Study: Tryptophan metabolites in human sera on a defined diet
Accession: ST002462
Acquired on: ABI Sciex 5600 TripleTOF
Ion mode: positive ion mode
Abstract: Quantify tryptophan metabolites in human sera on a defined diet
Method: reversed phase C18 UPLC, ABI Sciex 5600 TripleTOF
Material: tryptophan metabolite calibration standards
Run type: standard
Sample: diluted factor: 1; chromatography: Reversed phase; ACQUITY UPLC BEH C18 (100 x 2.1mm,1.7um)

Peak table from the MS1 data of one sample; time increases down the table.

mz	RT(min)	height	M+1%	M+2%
341.313	15.53	4.0e2	-	-
167.088	15.53	4.0e2	-	-
100.965	15.53	4.0e2	-	-
401.354	15.53	3.5e2	-	-
236.195	15.53	3.4e2	-	-
219.200	15.53	3.4e2	-	-
237.139	15.53	3.3e2	-	-
143.973	15.53	3.2e2	-	-
419.369	15.53	3.2e2	-	-
136.075	15.53	2.9e2	-	-
99.977	15.53	2.8e2	-	-
130.063	15.53	2.7e2	-	-
367.220	15.53	2.6e2	-	-
90.515	15.53	2.6e2	-	-
158.979	15.53	2.5e2	-	-
301.178	15.53	2.5e2	-	-
164.162	15.53	2.5e2	-	-
118.097	15.53	2.5e2	-	-
199.117	15.53	2.4e2	-	-
97.962	15.53	2.4e2	-	-
413.320	15.56	7.3e3	28	6
55.045	15.56	5.8e2	-	-
69.999	15.56	3.3e2	-	-
429.375	15.68	1.8e3	25	-
473.407	15.68	1.7e3	26	-
468.451	15.68	6.0e2	-	-
255.227	15.72	2.4e2	-	-
297.277	15.87	5.2e2	-	-
341.348	16.02	1.3e3	19	-
335.168	16.02	9.3e2	-	-
392.338	16.02	8.7e2	-	-
279.192	16.02	5.5e2	-	-
436.399	16.02	4.6e2	-	-
429.294	16.02	3.9e2	-	-
419.371	16.02	3.8e2	-	-
393.347	16.02	3.7e2	-	-
69.999	16.02	3.5e2	-	-
285.314	16.02	3.5e2	-	-
61.044	16.02	2.6e2	-	-
371.363	16.02	2.4e2	-	-
255.227	16.25	1.8e3	-	-
255.729	16.25	1.1e3	-	-
261.161	16.25	3.4e2	-	-
84.004	16.25	2.5e2	-	-
441.356	16.48	9.2e2	32	-
409.320	16.48	5.5e2	-	-
415.325	16.48	4.9e2	-	-
333.320	16.48	3.7e2	-	-
429.300	16.48	3.5e2	-	-
387.304	16.48	3.5e2	-	-
393.344	16.48	3.1e2	-	-
371.276	16.68	2.6e2	-	-
327.244	16.68	2.4e2	-	-
487.424	16.75	2.2e3	32	11
443.392	16.75	1.7e3	40	-
427.301	16.75	1.2e3	-	-
399.359	16.75	9.9e2	30	-
482.468	16.75	7.3e2	34	-
355.326	16.75	6.5e2	-	-
311.294	16.75	3.4e2	-	-
438.436	16.75	3.3e2	-	-
465.438	16.75	3.0e2	-	-
54.012	16.91	2.0e4	-	-
60.048	16.91	3.0e3	-	-
338.384	16.91	2.4e3	25	-
393.348	16.91	1.9e3	-	-
256.294	16.91	1.1e3	-	-
335.167	16.91	1.0e3	22	-
371.362	16.91	5.6e2	-	-
69.999	16.91	3.1e2	-	-
357.193	16.91	3.0e2	-	-
115.974	16.91	2.7e2	-	-
383.344	17.06	2.7e2	-	-
442.358	17.06	2.7e2	-	-
413.319	17.14	8.3e4	29	5
391.334	17.14	4.0e4	26	7
279.193	17.17	5.1e3	21	3
149.039	17.17	4.8e3	11	-
261.180	17.17	3.8e3	19	4
436.399	17.17	3.4e3	28	7
351.295	17.17	6.8e2	-	-
332.157	17.17	5.4e2	29	45
265.284	17.17	3.9e2	-	-
367.347	17.17	2.6e2	-	-
301.179	17.17	2.5e2	-	-
167.052	17.21	1.3e3	14	-
412.013	17.21	5.7e2	-	-
317.146	17.21	5.5e2	-	-
358.179	17.21	4.4e2	33	-
349.229	17.21	3.6e2	-	-
385.355	17.21	3.6e2	-	-
313.182	17.21	3.0e2	-	-
390.097	17.21	2.4e2	-	-
429.296	17.25	1.8e3	30	14
113.143	17.25	1.7e3	12	-
305.194	17.25	7.7e2	-	-
410.317	17.25	2.5e2	-	-
315.215	17.25	2.5e2	-	-
419.370	17.29	4.6e2	-	-
481.317	17.29	3.0e2	-	-
283.298	17.37	4.7e2	-	-
205.109	17.37	2.7e2	-	-
241.281	17.37	2.6e2	-	-
352.298	17.37	2.5e2	-	-
295.188	17.40	2.8e2	-	-
489.426	17.40	2.5e2	-	-
270.311	17.52	1.0e3	-	-
336.171	17.63	2.6e2	-	-
220.206	17.63	2.4e2	-	-
226.206	17.63	2.4e2	-	-
313.313	17.75	8.2e2	14	-
220.138	17.79	2.9e2	-	-
167.088	17.86	5.0e2	-	-
236.195	17.86	3.3e2	-	-
489.428	17.86	3.0e2	31	-
461.394	17.86	2.8e2	-	-
300.182	17.86	2.7e2	-	-
118.097	17.86	2.5e2	-	-
441.355	17.90	6.4e2	-	-
239.117	17.90	4.4e2	-	-
427.301	17.98	3.5e2	-	-
56.053	18.06	2.7e3	4	-
52.021	18.06	7.9e2	-	-
457.410	18.06	6.4e2	28	-
369.347	18.06	3.3e2	-	-
90.514	18.06	2.6e2	-	-
349.226	18.09	2.9e2	-	-
415.326	18.36	4.3e2	-	-
313.184	18.36	3.2e2	-	-
234.119	18.71	3.6e2	-	-
188.075	18.78	3.0e2	-	-
395.381	18.78	3.0e2	-	-
213.170	18.78	2.9e2	-	-
68.016	18.82	1.5e3	-	-
67.033	18.82	1.0e3	-	-
173.097	18.82	7.2e2	-	-
69.049	18.82	3.9e2	-	-
69.998	18.82	3.1e2	-	-
338.383	18.82	2.5e2	-	-
413.320	18.86	1.3e4	28	8
391.335	18.86	5.1e3	27	-
122.108	18.86	3.0e3	15	-
441.357	18.86	1.9e3	16	-
124.099	18.86	1.4e3	-	-
279.193	18.86	1.4e3	-	-
149.039	18.86	1.4e3	-	-
393.348	18.86	1.2e3	-	-
108.090	18.86	1.0e3	-	-
217.130	18.86	9.2e2	-	-
98.970	18.86	9.2e2	-	-
213.137	18.86	8.8e2	-	-
124.976	18.86	8.5e2	-	-
195.123	18.86	8.4e2	-	-
315.214	18.86	7.9e2	-	-
351.349	18.86	7.3e2	-	-
186.079	18.86	7.3e2	-	-
219.200	18.86	6.8e2	-	-
226.205	18.86	6.3e2	-	-
228.223	18.86	6.1e2	-	-
313.183	18.86	5.9e2	12	-
301.179	18.86	5.7e2	-	-
136.126	18.86	5.4e2	-	-
371.364	18.86	5.3e2	-	-
150.143	18.86	5.2e2	14	-
125.108	18.86	5.2e2	-	-
229.167	18.86	5.0e2	-	-
271.299	18.86	5.0e2	-	-
158.979	18.86	4.9e2	-	-
349.227	18.86	4.8e2	-	-
143.974	18.86	4.8e2	-	-
90.515	18.86	4.8e2	-	-
291.195	18.86	4.7e2	-	-
147.108	18.86	4.4e2	-	-
419.289	18.86	4.1e2	-	-
130.063	18.86	4.1e2	-	-
239.267	18.86	4.0e2	-	-
115.975	18.86	4.0e2	-	-
128.967	18.86	3.9e2	-	-
311.186	18.86	3.8e2	-	-
295.188	18.86	3.7e2	-	-
251.212	18.86	3.6e2	-	-
443.394	18.86	3.6e2	-	-
100.965	18.86	3.5e2	-	-
283.150	18.86	3.4e2	-	-
383.343	18.86	3.4e2	-	-
249.175	18.86	3.2e2	-	-
109.092	18.86	3.2e2	-	-
185.135	18.86	3.1e2	-	-
140.082	18.86	3.1e2	18	-
350.297	18.86	3.0e2	-	-
145.969	18.86	3.0e2	-	-
92.044	18.86	2.8e2	-	-
357.191	18.86	2.7e2	-	-
99.978	18.86	2.6e2	-	-
141.009	18.86	2.6e2	-	-
273.199	18.86	2.4e2	-	-
53.016	18.90	7.2e2	-	-
335.168	18.94	1.3e3	-	-
429.295	18.94	9.2e2	45	-
250.205	18.94	8.2e2	-	-
